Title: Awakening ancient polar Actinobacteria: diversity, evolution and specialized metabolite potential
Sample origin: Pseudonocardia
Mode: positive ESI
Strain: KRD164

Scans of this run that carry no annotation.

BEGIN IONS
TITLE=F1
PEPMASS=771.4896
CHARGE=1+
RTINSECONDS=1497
202.0739 5
207.8121 6
249.9788 5
257.2574 5
277.7072 5
284.0659 18
284.7314 5
289.9411 5
292.8496 5
307.0578 5
329.7269 8
335.1433 4
370.6922 6
373.4234 6
389.6863 7
389.7194 6
389.7637 10
419.2242 10
448.7960 7
454.4517 5
470.1015 5
477.7471 6
507.2775 15
529.2249 5
534.0013 5
588.0120 5
645.3470 10
646.2620 13
685.3772 100
686.3801 32
697.5077 4
END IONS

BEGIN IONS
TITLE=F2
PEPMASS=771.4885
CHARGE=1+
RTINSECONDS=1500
207.8228 5
215.1687 5
217.0113 5
223.7787 4
226.8234 5
284.0665 22
290.8534 5
293.9442 5
331.1731 9
346.1219 5
354.3581 5
373.4050 5
389.7943 12
419.2232 10
438.2490 7
448.8257 6
479.2457 9
507.2769 18
523.2740 17
537.7242 8
551.3049 8
595.0443 5
645.3457 12
646.3030 13
685.3765 100
686.3808 33
750.2658 5
END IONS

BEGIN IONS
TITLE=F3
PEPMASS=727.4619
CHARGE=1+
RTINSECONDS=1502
207.8191 5
271.1512 4
274.3391 5
284.0666 13
303.1454 4
329.7334 4
375.1989 5
389.7880 7
422.4222 4
435.2214 7
463.2516 18
601.3198 14
641.3506 100
642.3538 29
646.2770 8
655.3657 7
659.0581 4
705.4061 4
715.8923 5
END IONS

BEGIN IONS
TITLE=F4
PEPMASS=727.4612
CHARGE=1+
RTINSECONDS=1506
271.1526 5
284.0664 14
287.1476 5
331.1747 5
375.2010 5
389.7981 11
418.6501 5
448.8093 5
463.2515 16
479.2476 11
535.0005 4
601.3176 15
602.3265 4
641.3505 100
642.3545 31
646.2877 9
655.3627 6
END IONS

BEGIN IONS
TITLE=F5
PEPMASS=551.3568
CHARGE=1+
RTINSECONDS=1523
144.9691 4
147.8977 5
163.8025 5
199.0936 7
203.1829 5
207.8138 7
224.2004 4
263.7246 5
271.1515 8
284.0659 17
287.1472 19
329.0277 5
329.0430 5
335.1743 6
362.8866 5
373.4515 7
389.7741 9
413.4903 5
416.8336 5
425.2147 39
426.2206 7
441.1168 5
456.8391 5
465.2452 100
466.2485 25
472.6501 9
484.7011 5
508.9516 5
537.7673 5
END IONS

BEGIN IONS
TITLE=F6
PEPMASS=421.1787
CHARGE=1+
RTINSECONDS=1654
124.0442 5
124.8563 5
133.0653 37
143.8771 5
165.8811 5
184.8287 5
187.0745 4
207.8226 6
236.8675 5
277.1592 100
278.1626 16
284.0667 19
299.1418 11
314.2600 5
331.0060 5
335.1808 6
356.0492 5
381.0626 4
389.7169 5
389.7592 12
392.9964 5
393.7451 6
411.7829 5
418.6848 7
END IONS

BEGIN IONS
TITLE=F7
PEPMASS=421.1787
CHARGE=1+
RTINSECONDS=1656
119.0267 4
125.8975 5
131.0496 11
133.0653 27
172.9889 5
187.0286 6
207.8283 6
229.7439 5
249.9717 5
266.0884 6
277.1591 100
278.1626 17
284.0671 22
292.6873 5
292.8727 5
296.9810 5
299.1411 15
317.1493 6
329.7724 6
333.1970 5
352.8893 5
358.1352 5
373.4135 6
389.7580 13
389.7700 11
389.8041 7
394.7380 6
END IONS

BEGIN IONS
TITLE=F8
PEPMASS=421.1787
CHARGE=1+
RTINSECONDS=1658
126.0473 5
131.0500 15
133.0653 23
155.8966 5
162.9232 6
207.7551 6
207.8261 11
257.2427 6
258.7628 6
258.9412 5
277.1593 100
278.1625 19
284.0660 21
288.6823 6
290.1978 6
291.8479 5
299.1411 15
303.1690 6
335.1798 6
337.3110 6
383.4041 5
384.9196 6
389.7390 5
389.7653 17
418.6850 8
END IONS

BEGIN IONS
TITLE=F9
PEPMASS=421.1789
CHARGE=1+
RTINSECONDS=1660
122.0660 5
131.0497 27
133.0651 14
172.0647 5
183.8427 6
207.7575 4
207.8200 7
221.9758 5
226.8077 5
240.0755 5
256.1172 4
263.2795 5
277.1593 100
278.1624 17
284.0665 18
294.8212 5
299.1409 17
329.7777 11
373.4582 6
389.7463 6
389.7698 11
389.7908 5
397.1703 5
418.6854 8
END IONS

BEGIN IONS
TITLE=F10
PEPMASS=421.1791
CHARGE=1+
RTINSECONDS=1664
125.9040 4
131.0499 28
132.0027 5
133.0653 20
154.9990 5
197.9107 5
207.8193 9
210.9770 5
249.9883 6
257.2262 5
277.1593 100
278.1625 17
284.0665 17
286.2192 5
299.1416 23
317.1499 7
329.7507 8
367.4316 5
368.3176 5
389.7788 12
END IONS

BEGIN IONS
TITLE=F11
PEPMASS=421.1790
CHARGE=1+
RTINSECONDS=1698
133.0313 6
165.9842 6
181.1895 5
187.8449 6
207.8195 9
231.1056 5
233.1404 5
239.1499 24
245.2565 5
250.2882 4
257.3088 8
260.2391 5
264.7408 5
275.7164 6
277.1594 37
278.1620 5
283.0815 5
284.0670 18
299.1414 100
300.1447 16
310.2459 5
317.1526 13
318.1577 5
364.3250 5
368.7869 5
389.7660 14
418.6906 6
END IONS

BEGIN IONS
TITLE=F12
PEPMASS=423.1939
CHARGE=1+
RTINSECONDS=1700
126.8511 6
133.0652 44
143.8801 6
228.7382 6
243.2578 6
257.2406 6
268.1515 6
279.1751 100
280.1781 22
284.0667 22
300.1437 24
301.1569 18
307.7108 6
314.8106 7
329.6945 12
365.7852 6
389.7764 13
391.0893 7
END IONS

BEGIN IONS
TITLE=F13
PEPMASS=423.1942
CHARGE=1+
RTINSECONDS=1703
133.0654 52
279.1749 100
280.1786 17
284.0670 10
301.1573 22
319.1686 5
389.7680 7
END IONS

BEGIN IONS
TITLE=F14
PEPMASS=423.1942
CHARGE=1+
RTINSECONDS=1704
133.0654 48
134.0687 4
279.1750 100
280.1784 18
284.0673 7
301.1570 20
302.1591 4
319.1675 6
365.1950 8
END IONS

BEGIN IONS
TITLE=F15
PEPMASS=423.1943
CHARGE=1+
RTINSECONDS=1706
133.0653 54
279.1749 100
280.1782 12
284.0671 5
301.1571 23
319.1673 4
END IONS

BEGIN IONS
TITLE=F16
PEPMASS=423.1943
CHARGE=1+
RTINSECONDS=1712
133.0654 54
134.0685 6
279.1750 100
280.1782 22
284.0660 8
301.1573 24
329.6747 4
365.1945 17
389.7803 5
END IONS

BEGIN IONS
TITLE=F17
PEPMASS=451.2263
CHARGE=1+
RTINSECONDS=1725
144.8895 4
172.2229 5
183.0353 4
185.1810 5
187.0198 5
200.0922 5
207.8194 5
216.0203 4
257.2629 4
257.2824 5
257.3001 6
258.7629 5
269.7675 4
284.0665 19
299.7847 4
303.1368 53
304.1401 100
305.1430 10
318.1212 5
329.6953 10
331.1672 10
379.9522 5
389.7519 13
389.7780 8
390.0470 4
402.0228 5
406.9330 4
418.6881 8
442.7177 5
END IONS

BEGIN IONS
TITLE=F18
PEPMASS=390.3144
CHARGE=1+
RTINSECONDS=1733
257.3196 4
284.0672 9
319.3005 13
329.7214 4
336.3271 100
345.9829 5
354.3378 30
END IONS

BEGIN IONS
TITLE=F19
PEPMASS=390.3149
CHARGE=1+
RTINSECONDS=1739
207.8211 5
227.0492 4
284.0670 12
319.3007 15
329.7130 6
336.3272 100
354.3373 28
373.4405 4
END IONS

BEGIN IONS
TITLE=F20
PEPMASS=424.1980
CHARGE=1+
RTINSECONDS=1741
279.1751 36
280.1786 7
301.1573 100
302.1606 21
319.1677 10
365.1950 4
END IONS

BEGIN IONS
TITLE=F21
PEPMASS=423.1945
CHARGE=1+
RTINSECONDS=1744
279.1750 34
280.1779 4
284.0671 6
301.1571 100
302.1606 11
319.1680 8
END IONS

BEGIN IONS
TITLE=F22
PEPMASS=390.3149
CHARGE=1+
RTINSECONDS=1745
125.9023 5
133.1290 4
144.0434 4
149.8412 4
159.8477 4
160.0033 4
207.8122 8
257.2871 5
284.0677 14
291.7655 5
319.3008 17
329.7425 7
336.3271 100
345.9810 8
354.3374 31
355.3259 6
373.4282 5
END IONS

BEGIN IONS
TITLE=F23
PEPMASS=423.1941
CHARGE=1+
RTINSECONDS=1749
279.1750 25
280.1785 5
284.0661 7
301.1572 100
302.1605 21
319.1682 9
365.1946 11
389.7355 5
END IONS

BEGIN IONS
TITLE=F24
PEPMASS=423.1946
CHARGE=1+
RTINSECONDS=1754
279.1753 26
280.1792 5
284.0672 8
301.1573 100
302.1606 18
319.1680 11
365.1950 14
389.7675 6
END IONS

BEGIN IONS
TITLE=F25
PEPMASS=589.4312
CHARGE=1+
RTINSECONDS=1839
166.9850 5
182.9209 6
194.0951 7
207.8080 9
228.1677 7
233.2561 7
257.2933 10
261.8166 7
284.0670 25
294.0548 6
329.7385 10
335.2455 7
339.9066 7
345.0681 8
373.4243 10
385.3757 7
389.7030 10
389.7520 13
389.7904 6
389.8614 8
419.9955 7
442.6697 8
448.8099 14
467.0849 100
534.5336 7
537.7260 11
END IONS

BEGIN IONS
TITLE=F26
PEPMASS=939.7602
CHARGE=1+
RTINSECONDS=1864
284.0672 22
309.1385 7
314.0342 8
329.7225 13
337.2365 18
389.7701 26
393.4330 7
404.3672 7
418.6566 13
435.4010 6
448.7897 8
453.9117 6
575.6710 9
633.3762 7
646.2560 19
651.2651 7
651.4993 6
655.4938 9
657.5075 100
658.5109 40
659.5178 8
682.7469 7
743.4380 7
761.3859 8
809.6944 12
822.3457 8
830.8754 8
879.1036 7
END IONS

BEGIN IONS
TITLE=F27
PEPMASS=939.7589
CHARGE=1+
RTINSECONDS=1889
257.3250 8
258.2939 5
268.9197 6
284.0669 24
284.9167 7
329.7586 9
337.2370 22
363.7033 7
373.3765 6
389.7722 11
389.7989 10
448.8405 9
472.5578 8
535.7187 6
552.2089 6
646.3241 10
655.4836 8
656.4956 12
657.5082 100
658.5110 27
788.9863 9
812.3436 6
815.4429 7
830.8775 9
840.1049 7
END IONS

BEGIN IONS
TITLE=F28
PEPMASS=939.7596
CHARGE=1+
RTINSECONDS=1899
247.8381 6
284.0668 24
329.7636 9
329.9895 6
337.2359 24
342.7448 7
349.0519 7
389.7787 17
401.8991 5
418.6554 10
445.2397 6
447.0159 7
448.8454 7
462.9694 8
551.2808 7
558.3420 6
564.3877 6
571.5251 6
646.3358 18
656.4907 9
657.5065 100
658.5112 33
659.5164 11
759.3764 7
838.9422 7
840.4902 8
852.2605 8
872.1794 6
923.6682 7
END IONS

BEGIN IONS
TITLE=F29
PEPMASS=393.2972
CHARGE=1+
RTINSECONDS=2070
149.0231 18
150.0266 12
207.7540 6
207.8296 4
281.1718 100
282.1743 9
284.0652 9
389.7617 7
END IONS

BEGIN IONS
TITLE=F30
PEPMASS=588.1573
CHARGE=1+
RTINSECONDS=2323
197.0109 4
207.8185 7
231.0756 4
258.0369 5
259.8054 4
284.0656 18
310.8070 5
329.6902 5
335.1700 7
356.2598 6
389.7133 6
389.7667 8
389.7901 7
418.6735 8
438.2003 5
448.7444 7
467.0826 100
489.2886 5
494.8405 5
519.2817 5
536.0197 4
557.7110 4
END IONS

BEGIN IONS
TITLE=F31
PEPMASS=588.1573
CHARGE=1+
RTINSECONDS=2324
175.8436 5
179.1207 5
207.8053 8
255.7654 4
279.8748 5
284.0656 17
302.9826 5
329.7003 6
342.0921 5
343.8069 4
389.7533 5
389.7797 13
418.6926 8
429.3633 5
448.7598 6
452.2637 4
463.5667 6
467.0826 100
468.0870 16
478.3438 5
502.3147 4
537.7933 6
572.7223 5
583.9538 5
END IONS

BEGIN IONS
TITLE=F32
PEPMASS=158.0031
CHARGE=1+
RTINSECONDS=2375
61.9836 6
78.9971 15
79.0950 7
97.0077 100
98.1355 6
106.9920 45
125.0027 74
125.9176 8
128.9510 10
143.1166 5
143.1180 5
151.8375 6
158.0025 7
END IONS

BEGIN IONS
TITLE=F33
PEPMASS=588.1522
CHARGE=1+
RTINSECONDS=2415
207.8191 7
284.0649 12
329.7686 5
389.7927 9
467.0825 100
524.2006 4
END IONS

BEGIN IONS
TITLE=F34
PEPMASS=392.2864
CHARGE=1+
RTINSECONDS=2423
104.0149 5
113.8696 6
149.0235 100
165.9623 7
166.1317 7
167.0338 21
168.1016 6
207.8123 9
244.0775 7
246.8978 7
257.2892 8
259.8478 7
279.1587 11
284.0658 19
292.7465 7
305.9663 8
329.7252 8
378.0800 8
389.7433 7
389.7647 9
389.7843 17
END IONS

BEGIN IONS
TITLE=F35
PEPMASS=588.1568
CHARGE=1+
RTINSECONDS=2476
151.0048 4
207.7887 6
234.0600 5
262.1489 5
284.0655 13
329.6987 6
335.1745 4
381.4290 5
389.7882 11
418.6722 6
425.2262 4
448.7575 6
450.6526 4
467.0829 100
468.0861 7
510.7752 5
523.7638 4
535.3990 4
537.7580 5
584.0515 9
END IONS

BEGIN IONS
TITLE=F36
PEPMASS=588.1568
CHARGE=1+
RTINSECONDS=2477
207.8045 4
284.0657 12
326.7555 4
334.9049 4
389.7835 6
389.8224 6
418.6524 5
448.7650 5
467.0827 100
468.0861 14
515.8105 4
532.2394 4
532.3367 5
END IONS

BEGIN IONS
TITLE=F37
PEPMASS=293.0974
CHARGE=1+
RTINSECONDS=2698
132.0656 25
160.0605 100
161.0641 6
247.0925 12
284.0652 11
END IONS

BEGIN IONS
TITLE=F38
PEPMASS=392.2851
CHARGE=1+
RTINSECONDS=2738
99.0994 6
119.8552 6
125.9153 7
130.1164 5
135.9350 6
143.8809 10
149.0235 100
167.0338 19
169.1540 6
172.9983 6
174.9893 6
178.9126 6
199.1672 6
207.8030 12
250.0098 11
279.1583 10
284.0656 26
314.0487 6
318.3811 6
326.3129 6
328.8244 6
329.7176 10
335.1947 7
384.3530 7
389.7343 7
389.7664 10
389.8057 8
END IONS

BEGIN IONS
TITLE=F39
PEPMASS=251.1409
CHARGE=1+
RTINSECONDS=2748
72.9716 5
88.0557 7
89.9488 7
89.9689 14
104.0706 14
110.9686 7
118.0787 8
118.9218 7
147.0812 13
148.0775 53
149.8176 6
174.9897 6
181.1868 8
181.8538 6
203.1078 22
204.1037 100
207.7862 6
207.7984 10
216.1036 7
224.0915 8
249.0948 7
END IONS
